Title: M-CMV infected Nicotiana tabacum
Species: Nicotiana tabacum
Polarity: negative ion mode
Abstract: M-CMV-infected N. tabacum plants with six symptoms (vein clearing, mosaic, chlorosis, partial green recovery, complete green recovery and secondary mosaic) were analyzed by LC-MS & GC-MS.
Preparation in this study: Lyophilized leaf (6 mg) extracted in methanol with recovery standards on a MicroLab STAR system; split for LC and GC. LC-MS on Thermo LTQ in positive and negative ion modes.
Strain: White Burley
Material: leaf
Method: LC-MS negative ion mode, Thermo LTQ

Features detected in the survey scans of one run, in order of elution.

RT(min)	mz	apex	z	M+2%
5.72	757.9	9.7e2	-	-
5.73	721.9	4.1e3	-	-
5.73	395.3	4.0e3	-	-
5.73	448.6	3.6e3	-	-
5.73	846.9	3.5e3	-	-
5.73	515.4	2.7e3	-	-
5.73	174.1	1.2e3	-	-
5.74	295.5	5.1e3	-	-
5.74	277.4	4.5e3	-	-
5.74	827.1	4.0e3	-	-
5.74	954.1	3.6e3	-	-
5.74	680.0	2.5e3	-	-
5.74	649.8	2.4e3	-	-
5.74	901.7	2.4e3	-	-
5.74	394.5	2.4e3	-	-
5.74	264.4	2.1e3	-	-
5.74	351.1	2.0e3	-	-
5.74	956.9	1.5e3	-	-
5.74	529.6	1.5e3	-	-
5.74	999.7	8.0e2	-	-
5.75	839.4	5.5e3	-	-
5.75	627.6	4.6e3	-	-
5.75	835.6	4.1e3	-	-
5.75	892.6	2.5e3	-	-
5.75	658.3	2.3e3	-	-
5.75	885.1	2.2e3	-	-
5.75	786.5	1.7e3	-	-
5.75	755.5	1.5e3	-	-
5.75	688.7	1.3e3	-	-
5.75	592.6	1.2e3	-	-
5.75	879.5	5.9e3	-	-
5.75	775.8	5.7e3	-	-
5.75	677.6	5.0e3	-	-
5.75	365.4	4.2e3	-	-
5.75	233.3	3.7e3	-	-
5.75	837.5	3.0e3	-	-
5.75	810.6	2.6e3	-	-
5.75	877.7	2.6e3	-	-
5.75	363.4	2.4e3	-	-
5.75	85.0	2.2e3	-	-
5.75	228.8	1.8e3	-	-
5.75	408.3	1.5e3	-	-
5.75	243.2	1.4e3	-	-
5.75	608.5	8.2e2	-	-
5.76	387.6	3.0e3	-	-
5.76	870.9	2.5e3	-	-
5.76	907.4	2.5e3	-	-
5.76	593.7	1.8e3	-	-
5.76	125.0	1.7e3	-	-
5.76	800.6	1.5e3	-	-
5.77	452.4	5.3e3	-	-
5.77	657.4	2.3e3	-	-
5.77	808.9	1.8e3	1	-
5.77	368.3	1.8e3	-	-
5.77	597.5	1.7e3	-	-
5.77	693.6	1.4e3	-	-
5.77	757.5	1.3e3	-	-
5.77	451.6	1.1e3	-	-
5.77	383.4	1.1e3	-	-
5.77	626.3	9.9e2	-	-
5.77	170.1	9.8e2	-	-
5.78	826.1	5.1e3	-	-
5.78	884.2	5.1e3	-	-
5.78	352.6	3.9e3	-	-
5.78	848.3	3.1e3	1	-
5.78	709.1	1.7e3	-	-
5.78	412.3	1.6e3	-	-
5.78	889.8	1.4e3	-	-
5.78	610.9	1.3e3	-	-
5.78	821.4	3.1e3	-	-
5.78	250.4	1.3e3	-	-
5.78	221.2	7.1e2	-	-
5.79	329.3	5.3e3	-	-
5.79	729.3	3.9e3	-	-
5.79	807.1	3.7e3	-	-
5.79	544.4	3.6e3	-	-
5.79	730.5	3.1e3	-	-
5.79	615.3	2.4e3	-	-
5.79	686.7	2.1e3	-	-
5.79	799.8	1.4e3	-	-
5.79	211.2	1.3e3	-	-
5.79	631.6	1.3e3	-	-
5.79	986.7	1.2e3	-	-
5.79	579.7	1.1e3	-	-
5.79	499.5	7.9e2	-	-
5.80	131.1	2.9e3	-	-
5.80	545.6	2.5e3	-	-
5.80	683.8	1.9e3	1	-
5.80	687.6	1.7e3	-	-
5.80	381.3	1.7e3	-	-
5.80	597.8	1.5e3	-	-
5.80	565.5	8.1e2	-	-
5.81	716.7	3.2e3	-	-
5.81	495.4	2.5e3	-	-
5.81	712.6	2.2e3	-	-
5.81	155.1	1.5e3	-	-
5.81	865.6	3.4e3	-	-
5.81	138.1	3.4e3	-	-
5.81	478.5	2.6e3	-	-
5.81	694.7	2.3e3	-	-
5.81	887.8	2.3e3	-	-
5.81	707.7	2.1e3	-	-
5.81	708.6	1.9e3	-	-
5.81	257.3	1.9e3	-	-
5.81	908.4	1.6e3	-	-
5.81	633.2	1.6e3	-	-
5.81	349.5	1.3e3	-	-
5.81	786.1	1.2e3	-	-
5.81	555.6	1.0e3	-	-
5.82	311.5	3.7e3	-	-
5.82	524.6	1.0e3	-	-
5.82	228.4	9.3e2	-	-
5.83	396.8	3.7e3	-	-
5.83	535.8	3.2e3	-	-
5.83	705.0	3.1e3	-	-
5.83	838.8	2.7e3	-	-
5.83	851.6	2.1e3	-	-
5.83	808.1	2.0e3	-	-
5.83	539.7	1.5e3	-	-
5.83	313.4	8.9e2	-	-
5.84	419.4	5.7e3	-	-
5.84	828.5	5.2e3	-	-
5.84	393.3	4.3e3	-	-
5.84	360.4	3.9e3	-	-
5.84	425.4	2.3e3	-	-
5.84	735.6	2.2e3	-	-
5.84	905.2	2.0e3	-	-
5.84	943.0	1.8e3	-	-
5.84	465.6	1.3e3	-	-
5.84	978.8	1.3e3	-	-
5.84	351.8	1.2e3	-	-
5.84	546.7	1.2e3	-	-
5.84	903.7	1.1e3	-	-
5.84	265.3	1.1e3	-	-
5.84	130.1	1.1e3	-	-
5.84	813.7	5.0e3	-	-
5.84	90.0	4.5e3	-	-
5.84	770.7	4.3e3	1	-
5.84	672.3	4.2e3	-	-
5.84	744.7	4.0e3	-	-
5.84	752.7	2.7e3	1	-
5.84	153.1	2.7e3	-	-
5.84	729.8	2.3e3	-	-
5.84	451.5	1.2e3	-	-
5.84	439.5	1.0e3	-	-
5.84	994.8	9.2e2	-	-
5.85	397.5	5.9e3	-	-
5.85	689.9	4.0e3	-	-
5.85	673.4	4.0e3	-	-
5.85	599.4	3.8e3	-	-
5.85	642.7	3.5e3	-	-
5.85	798.8	2.8e3	-	-
5.85	613.2	2.4e3	-	-
5.85	852.6	1.9e3	-	-
5.85	598.4	1.5e3	-	-
5.85	890.6	1.3e3	-	-
5.85	610.7	1.3e3	-	-
5.85	385.4	1.1e3	-	-
5.85	914.9	1.0e3	-	-
5.85	235.2	9.6e2	-	-
5.86	786.5	3.8e3	-	-
5.86	353.3	3.7e3	-	-
5.86	864.5	3.3e3	-	-
5.86	942.0	2.8e3	-	-
5.86	685.0	2.6e3	-	-
5.86	612.8	2.5e3	-	-
5.86	434.3	1.9e3	-	-
5.86	424.5	1.8e3	-	-
5.86	928.1	1.5e3	1	-
5.86	693.6	1.4e3	-	-
5.86	507.5	1.2e3	-	-
5.87	374.6	5.4e3	-	-
5.87	685.6	4.3e3	-	-
5.87	420.3	2.3e3	-	-
5.87	657.7	1.9e3	-	-
5.87	341.5	1.3e3	-	-
5.87	706.4	1.2e3	-	-
5.87	801.6	3.0e3	-	-
5.87	915.9	2.6e3	-	-
5.87	491.4	2.3e3	-	-
5.87	229.1	1.8e3	-	-
5.87	676.9	1.3e3	-	-
5.87	691.6	1.2e3	-	-
5.88	884.0	5.3e3	-	-
5.88	847.4	5.2e3	1	-
5.88	787.8	3.4e3	-	-
5.88	694.9	2.0e3	-	-
5.88	872.4	1.9e3	-	-
5.88	608.7	1.5e3	-	-
5.88	390.8	1.5e3	-	-
5.88	627.6	1.4e3	-	-
5.88	782.7	1.1e3	-	-
5.88	605.5	8.2e2	-	-
5.89	769.7	4.9e3	-	-
5.89	369.4	2.7e3	-	-
5.89	521.6	1.2e3	-	-
5.89	962.0	1.2e3	-	-
5.89	567.5	9.7e2	-	-
5.89	573.8	8.6e2	-	-
5.89	197.1	8.0e2	-	-
5.90	826.7	4.1e3	-	-
5.90	655.6	2.7e3	-	-
5.90	596.5	2.2e3	-	-
5.90	529.6	1.2e3	-	-
5.90	233.3	8.8e2	-	-
5.90	413.2	7.7e2	-	-
5.91	749.6	5.2e3	-	-
5.91	826.0	3.6e3	-	-
5.91	887.7	2.9e3	-	-
5.91	906.6	1.9e3	-	-
5.91	625.6	1.6e3	-	-
5.91	523.5	1.6e3	-	-
5.91	88.2	1.5e3	-	-
5.91	784.8	1.5e3	-	-
5.91	920.4	9.2e2	-	-
5.91	925.7	8.9e2	-	-
5.91	579.6	7.2e2	-	-
5.91	797.5	2.2e3	-	-
5.91	734.8	1.9e3	-	-
5.91	786.1	1.6e3	-	-
5.91	114.0	1.5e3	-	-
5.91	550.7	1.1e3	-	-
5.91	305.5	1.1e3	-	-
5.91	128.0	9.0e2	-	-
5.92	804.7	5.7e3	-	-
5.92	570.1	3.5e3	-	-
5.92	543.2	3.1e3	-	-
5.92	618.7	2.8e3	1	-
5.92	106.1	2.5e3	-	-
5.92	388.6	2.5e3	-	-
5.92	635.4	2.0e3	-	-
5.92	813.0	1.9e3	-	-
5.92	824.7	1.5e3	-	-
5.92	239.1	1.3e3	-	-
5.92	783.8	1.2e3	-	-
5.92	896.1	9.2e2	-	-
5.93	870.2	4.9e3	-	-
5.93	527.5	4.2e3	-	-
5.93	886.7	4.1e3	-	-
5.93	861.3	3.7e3	-	-
5.93	406.8	3.3e3	-	-
5.93	709.6	3.1e3	-	-
5.93	555.7	3.0e3	-	-
5.93	717.0	2.9e3	-	-
5.93	571.4	1.6e3	-	-
5.93	415.3	1.4e3	-	-
5.93	597.6	1.1e3	-	-
5.93	755.7	1.0e3	-	-
5.93	953.6	9.8e2	-	-
5.94	814.4	5.6e3	1	-
5.94	513.5	4.9e3	-	-
5.94	786.8	3.5e3	-	-
5.94	862.9	3.1e3	-	-
5.94	850.5	2.9e3	-	-
5.94	767.7	2.7e3	-	-
5.94	771.9	2.7e3	-	-
5.94	733.7	2.6e3	-	-
5.94	696.5	2.0e3	-	-
5.94	891.7	1.5e3	-	-
5.94	900.9	1.5e3	-	-
5.94	355.1	1.5e3	-	-
5.94	656.8	1.3e3	-	-
5.94	507.0	1.2e3	-	-
5.94	270.4	1.1e3	-	-
5.94	493.6	1.0e3	-	-
5.94	297.4	3.6e3	1	-
5.94	494.6	2.5e3	-	-
5.94	888.7	2.2e3	-	-
5.94	668.6	2.1e3	-	-
5.94	679.4	2.0e3	-	-
5.94	903.6	1.8e3	1	-
5.95	864.4	2.7e3	-	-
5.95	303.4	2.4e3	-	-
5.95	641.0	1.6e3	-	-
5.95	633.7	1.3e3	-	-
5.95	945.6	8.1e2	-	-
5.96	765.6	5.4e3	-	-
5.96	732.7	2.8e3	-	-
5.96	852.6	2.0e3	-	-
5.96	949.4	1.6e3	-	-
5.96	491.6	1.6e3	-	-
5.96	168.1	1.5e3	-	-
5.96	735.6	1.5e3	-	-
5.96	613.6	1.5e3	-	-
5.96	928.5	1.2e3	-	-
5.96	392.7	1.1e3	-	-
5.96	271.5	1.0e3	-	-
5.97	334.5	3.7e3	1	-
5.97	437.6	3.6e3	-	-
5.97	381.5	2.8e3	-	-
5.97	847.8	2.2e3	-	-
5.97	581.6	1.8e3	-	-
5.97	582.5	1.5e3	-	-
5.97	707.4	1.5e3	-	-
5.97	754.7	1.5e3	-	-
5.97	521.6	1.5e3	-	-
5.97	367.5	1.2e3	-	-
5.97	675.7	1.2e3	-	-
5.97	439.5	1.1e3	-	-
5.97	542.7	1.1e3	-	-
5.98	397.7	4.3e3	-	-
5.98	328.8	2.1e3	-	-
5.98	390.2	1.5e3	-	-
5.98	611.3	1.5e3	-	-
5.98	205.0	1.2e3	-	-
5.99	373.4	5.6e3	-	-
5.99	741.8	5.1e3	-	-
5.99	662.9	4.0e3	-	-
5.99	664.7	3.0e3	-	-
5.99	849.7	2.0e3	-	-
5.99	674.8	1.6e3	-	-
5.99	243.2	1.3e3	-	-
5.99	606.9	1.1e3	-	-
5.99	684.9	1.0e3	-	-
5.99	687.8	9.8e2	-	-
5.99	465.5	8.9e2	-	-
5.99	892.2	8.4e2	-	-
5.99	383.5	5.6e3	1	13
5.99	863.5	3.9e3	-	-
5.99	739.7	2.9e3	-	-
5.99	772.6	2.9e3	-	-
5.99	501.6	2.4e3	-	-
5.99	823.4	1.7e3	-	-
5.99	913.8	1.1e3	-	-
5.99	506.6	1.1e3	-	-
5.99	577.8	1.0e3	-	-
5.99	391.4	8.7e2	-	-
6.00	717.0	4.1e3	-	-
6.00	354.3	2.3e3	-	-
6.00	393.1	2.1e3	-	-
6.00	721.9	2.1e3	-	-
6.00	914.7	1.6e3	-	-
6.00	693.7	8.5e2	-	-
6.00	585.6	7.7e2	-	-
6.01	853.7	2.4e3	-	-
6.01	709.0	2.2e3	-	-
6.01	670.8	2.2e3	-	-
6.01	810.6	2.1e3	-	-
6.01	635.0	2.0e3	-	-
6.01	502.6	1.9e3	-	-
6.01	905.7	1.6e3	-	-
6.01	648.9	1.5e3	-	-
6.01	395.2	1.3e3	-	-
6.01	607.8	1.3e3	-	-
6.01	552.7	1.1e3	-	-
6.01	118.2	1.1e3	-	-
6.01	508.7	9.2e2	-	-
6.01	189.1	8.9e2	-	-
6.02	637.0	5.2e3	-	-
6.02	406.5	3.4e3	1	-
6.02	420.6	2.1e3	-	-
6.02	929.4	1.7e3	-	-
6.02	684.0	1.3e3	-	-
6.02	485.7	1.1e3	-	-
6.02	706.7	8.7e2	-	-
6.02	221.2	8.6e2	-	-
6.02	174.1	7.8e2	-	-
6.02	373.7	3.3e3	-	-
6.02	711.7	2.3e3	-	-
6.02	88.1	2.3e3	-	-
6.02	104.0	2.2e3	-	-
6.02	144.3	2.1e3	-	-
6.02	633.4	1.9e3	-	-
6.02	411.5	1.9e3	-	-
6.02	399.1	1.5e3	-	-
6.02	715.6	1.4e3	-	-
6.02	271.0	1.4e3	-	-
6.02	553.5	1.3e3	-	-
6.02	493.6	1.2e3	-	-
6.02	924.0	1.1e3	-	-
6.02	209.0	1.0e3	-	-
6.02	825.5	1.0e3	-	-
6.02	798.7	8.6e2	-	-
6.02	911.6	7.8e2	-	-
6.03	423.5	5.2e3	-	-
6.03	775.7	4.3e3	-	-
6.03	424.5	2.7e3	-	-
6.03	190.3	1.7e3	-	-
6.03	756.8	1.2e3	-	-
6.04	431.6	2.2e3	-	-
6.04	848.3	1.5e3	-	-
6.04	783.7	1.1e3	-	-
6.04	489.6	1.1e3	-	-
6.05	106.3	4.3e3	-	-
6.05	356.7	4.2e3	-	-
6.05	797.7	3.0e3	-	-
6.05	827.8	2.2e3	-	-
6.05	694.8	1.7e3	-	-
6.05	571.6	1.3e3	-	-
6.05	432.6	1.2e3	-	-
6.05	309.4	9.3e2	-	-
6.05	291.4	7.1e2	-	-
6.06	915.6	3.7e3	-	-
6.06	371.4	1.8e3	-	-
6.06	703.7	1.3e3	-	-
6.06	394.4	1.3e3	-	-
6.06	891.0	1.2e3	-	-
6.06	170.2	1.0e3	-	-
6.06	191.2	7.9e2	-	-
6.06	357.6	4.0e3	-	-
